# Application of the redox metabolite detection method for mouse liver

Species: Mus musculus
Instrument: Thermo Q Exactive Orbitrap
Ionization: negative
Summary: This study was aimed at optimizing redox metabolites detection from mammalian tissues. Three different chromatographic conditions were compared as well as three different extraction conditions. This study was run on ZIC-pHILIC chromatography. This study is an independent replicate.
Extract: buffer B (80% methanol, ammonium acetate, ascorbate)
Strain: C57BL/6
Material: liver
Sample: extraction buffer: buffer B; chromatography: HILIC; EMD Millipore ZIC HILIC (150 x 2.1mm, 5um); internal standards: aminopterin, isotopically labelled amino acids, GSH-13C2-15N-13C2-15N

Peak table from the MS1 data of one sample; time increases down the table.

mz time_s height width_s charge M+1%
596.669 1234 5.2e4 30 - -
96.977 1234 4.9e4 15 - -
634.626 1234 4.6e4 32 1 21
474.731 1234 3.6e4 18 - -
156.914 1234 3.6e4 27 - -
568.653 1234 2.8e4 12 - -
221.118 1234 2.0e4 7 - -
552.677 1235 4.2e4 30 - -
336.818 1236 1.2e5 34 - -
376.772 1236 7.0e4 28 - -
74.968 1236 5.6e4 39 - -
338.816 1236 3.9e4 21 - -
620.651 1236 2.7e4 14 - -
856.521 1236 2.5e4 9 - -
392.786 1236 2.3e4 24 - -
278.852 1237 6.7e4 48 - -
172.926 1237 5.9e4 32 - -
436.774 1237 4.8e4 27 - -
612.644 1237 3.0e4 24 - -
554.677 1237 2.9e4 29 - -
756.567 1237 2.3e4 23 - -
97.984 1237 2.1e4 24 - -
432.738 1239 4.7e4 24 - -
514.684 1239 4.4e4 27 - -
117.963 1239 4.0e4 36 - -
314.851 1239 4.0e4 40 - -
149.061 1239 2.0e4 9 - -
736.581 1239 2.0e4 6 - -
254.872 1240 4.0e4 17 - -
650.600 1240 2.7e4 18 - -
166.023 1240 2.4e4 14 - -
336.809 1243 2.2e4 42 - -
220.147 1243 2.8e4 14 - -
498.710 1245 5.5e4 32 - -
224.083 1245 3.0e4 15 - -
118.009 1245 2.2e4 12 - -
168.013 1245 2.0e4 11 - -
224.166 1246 2.5e4 18 - -
237.865 1248 2.2e4 9 - -
400.791 1249 3.7e4 23 - -
192.916 1249 2.1e4 12 - -
586.702 1251 2.1e4 8 - -
254.863 1252 6.0e4 48 - -
458.746 1252 2.6e4 8 - -
